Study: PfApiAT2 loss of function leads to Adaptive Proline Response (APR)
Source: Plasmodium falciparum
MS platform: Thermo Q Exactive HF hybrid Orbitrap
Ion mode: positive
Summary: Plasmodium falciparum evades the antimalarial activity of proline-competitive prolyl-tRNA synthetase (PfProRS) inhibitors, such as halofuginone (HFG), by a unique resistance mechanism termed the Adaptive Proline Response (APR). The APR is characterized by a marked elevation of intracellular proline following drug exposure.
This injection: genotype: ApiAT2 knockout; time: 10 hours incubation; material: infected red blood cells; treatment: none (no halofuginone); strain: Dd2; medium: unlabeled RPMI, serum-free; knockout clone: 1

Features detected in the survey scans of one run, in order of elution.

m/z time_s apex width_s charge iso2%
238.216 118 4.6e5 3 - -
723.659 118 4.2e5 3 - -
285.123 118 4.1e5 2 - -
362.303 118 3.5e5 4 - -
325.329 118 3.4e5 2 - -
128.107 118 3.2e5 3 - -
522.223 118 3.2e5 3 - -
237.184 118 3.0e5 6 - -
673.659 118 2.3e6 3 1 -
173.132 118 1.5e6 3 - -
319.299 118 1.1e6 5 1 -
120.056 118 6.6e5 3 - -
325.118 118 5.5e5 3 - -
324.325 119 9.5e5 4 - -
358.308 119 9.3e5 4 1 -
317.283 119 2.8e5 3 - -
336.318 119 3.7e5 4 - -
312.325 119 3.0e6 3 1 -
478.196 119 1.6e6 5 1 -
542.249 119 4.5e5 5 - -
247.226 119 3.8e5 2 - -
293.283 119 3.7e5 3 - -
647.644 120 3.6e6 3 1 -
367.335 120 9.6e5 3 1 -
494.191 120 4.2e5 3 - -
356.291 120 4.1e5 3 - -
671.644 120 3.6e5 3 - -
380.351 120 3.4e5 3 - -
462.324 120 3.4e5 4 - -
637.558 120 3.2e5 2 - -
645.628 120 2.9e5 2 - -
308.294 120 1.8e6 3 1 14
216.159 120 3.5e5 3 - -
192.138 120 1.2e6 2 1 -
104.107 120 3.1e5 1 - -
233.211 120 2.8e5 2 - -
282.279 120 2.1e6 3 1 -
374.302 121 3.1e6 3 1 -
284.294 121 1.0e6 3 1 -
595.254 121 6.6e5 3 1 -
306.279 121 4.9e5 3 1 -
448.186 121 3.9e5 3 - -
583.254 121 3.0e5 3 - -
390.297 121 2.8e5 3 - -
395.363 121 8.2e5 2 1 -
224.091 121 5.9e5 3 - -
287.139 121 4.9e5 3 - -
212.201 121 1.6e6 3 1 -
280.263 121 6.2e5 5 1 -
399.394 121 5.4e5 2 1 -
340.320 121 5.2e5 3 1 -
152.070 121 3.1e5 5 - -
144.982 121 3.1e5 4 - -
191.164 121 3.0e5 2 - -
361.175 121 2.9e5 3 - -
256.117 122 7.4e5 3 - -
249.206 122 1.2e6 2 1 -
256.263 122 1.1e6 2 1 -
345.143 122 6.2e5 4 - -
599.249 122 5.7e5 5 - -
532.355 122 5.4e5 3 1 -
228.232 122 5.4e5 3 1 -
335.294 122 5.0e5 2 - -
397.378 122 4.3e5 2 - -
343.164 122 2.8e5 3 - -
278.247 122 1.6e6 3 1 -
319.284 122 1.1e6 2 1 -
364.356 122 3.2e5 2 - -
194.154 122 2.7e5 70 - -
169.086 123 7.7e5 3 - -
627.244 123 6.1e5 5 1 -
100.076 123 2.7e5 14 - -
307.247 123 1.5e6 2 1 -
400.305 123 1.1e6 2 1 -
382.315 123 7.1e5 2 - -
324.274 123 4.7e5 2 - -
371.123 123 3.8e5 2 - -
600.353 123 3.3e5 2 - -
113.060 123 3.1e5 5 - -
220.082 123 3.0e5 2 - -
255.112 123 3.4e6 3 - -
324.289 123 1.8e6 3 1 -
366.299 123 1.7e6 3 1 -
166.086 123 1.0e6 2 - -
327.308 123 9.5e5 3 - -
233.174 123 7.1e5 2 - -
291.252 123 6.9e5 2 - -
332.294 123 5.3e5 2 - -
225.148 123 5.0e5 4 - -
365.288 123 4.8e5 2 - -
139.111 123 3.9e5 4 - -
139.075 123 3.9e5 6 - -
356.351 123 3.7e5 2 - -
181.122 123 3.6e5 6 - -
165.091 123 3.4e5 6 - -
154.086 123 3.3e5 4 - -
127.112 123 3.2e5 4 - -
253.179 123 3.1e5 4 - -
308.279 123 2.8e5 2 - -
207.138 123 2.8e5 5 - -
631.275 123 2.4e6 3 1 -
350.305 123 2.4e6 4 1 -
250.177 123 2.1e6 2 1 -
291.216 123 1.9e6 2 1 -
123.081 123 1.6e6 5 - -
200.201 123 1.4e6 2 1 -
183.101 123 9.9e5 5 - -
298.273 123 9.5e5 2 1 -
167.106 123 9.3e5 7 - -
380.336 123 7.5e5 2 - -
101.060 123 7.3e5 2 - -
267.159 123 6.8e5 3 - -
141.091 123 6.4e5 5 - -
273.253 123 5.4e5 2 - -
329.149 123 5.3e5 6 - -
322.273 123 4.4e5 3 - -
364.283 123 4.4e5 3 - -
494.191 123 4.2e5 2 - -
107.086 123 4.2e5 3 - -
308.242 123 4.2e5 2 - -
179.106 123 4.0e5 4 - -
234.162 123 3.9e5 2 - -
277.237 123 3.3e5 2 - -
155.047 123 3.2e5 2 - -
394.352 123 3.2e5 2 - -
149.096 123 3.0e5 4 - -
236.162 123 3.0e5 2 - -
235.190 123 3.0e5 2 - -
279.180 123 2.8e5 1 - -
157.122 123 2.8e5 2 - -
268.227 124 1.8e6 2 1 -
348.289 124 1.6e6 3 1 -
296.258 124 1.1e6 2 1 -
155.106 124 1.1e6 3 - -
613.264 124 1.1e6 2 1 -
496.207 124 8.9e5 2 - -
482.228 124 8.5e5 2 1 -
293.195 124 7.9e5 2 - -
129.091 124 6.8e5 2 - -
135.117 124 6.0e5 2 - -
153.091 124 5.8e5 5 - -
109.065 124 4.6e5 2 - -
673.285 124 4.5e5 3 1 -
363.310 124 4.4e5 2 - -
238.216 124 4.1e5 2 - -
235.154 124 4.0e5 2 - -
464.181 124 3.9e5 2 - -
266.172 124 3.8e5 2 - -
105.070 124 3.8e5 3 - -
366.284 124 3.7e5 2 - -
519.488 124 3.7e5 2 - -
266.211 124 3.5e5 2 - -
440.357 124 3.2e5 2 - -
270.206 124 2.8e5 2 - -
408.368 124 2.8e5 3 - -
480.176 124 2.7e5 3 - -
368.315 124 2.7e6 3 1 -
183.078 124 1.1e6 2 - -
424.362 124 8.5e5 2 1 -
119.086 124 7.7e5 2 - -
229.193 124 7.3e5 2 - -
375.154 124 7.2e5 2 - -
111.081 124 6.9e5 3 - -
384.310 124 6.0e5 2 - -
147.116 124 5.9e5 2 - -
183.138 124 5.6e5 3 - -
97.065 124 5.4e5 5 - -
450.201 124 5.1e5 2 - -
83.085 124 4.9e5 2 - -
149.132 124 4.9e5 2 - -
438.378 124 4.7e5 2 - -
547.519 124 4.6e5 2 1 -
437.373 124 4.1e5 2 - -
331.128 124 3.9e5 2 - -
225.185 124 3.4e5 2 - -
127.075 124 3.1e5 5 - -
584.357 124 2.9e5 2 - -
276.231 124 2.7e5 3 - -
380.279 124 2.7e5 2 - -
179.143 124 3.2e6 2 1 -
197.153 124 3.1e6 2 1 -
200.164 124 3.0e6 3 1 -
254.211 124 2.9e6 2 1 -
370.331 124 2.9e6 2 1 -
109.101 124 2.4e6 2 1 -
181.026 124 1.9e6 2 - -
212.164 124 1.7e6 2 1 -
147.931 124 1.7e6 2 - -
161.132 124 1.7e6 2 1 109
333.144 124 1.6e6 2 1 -
95.086 124 1.5e6 2 - -
149.930 124 1.5e6 2 - -
240.195 124 1.4e6 2 1 -
353.047 124 1.3e6 2 1 -
229.180 124 1.3e6 2 1 -
528.234 124 1.3e6 2 1 -
488.358 124 1.2e6 2 1 -
444.331 124 1.2e6 2 1 -
186.149 124 1.1e6 2 - -
316.137 124 1.1e6 3 - -
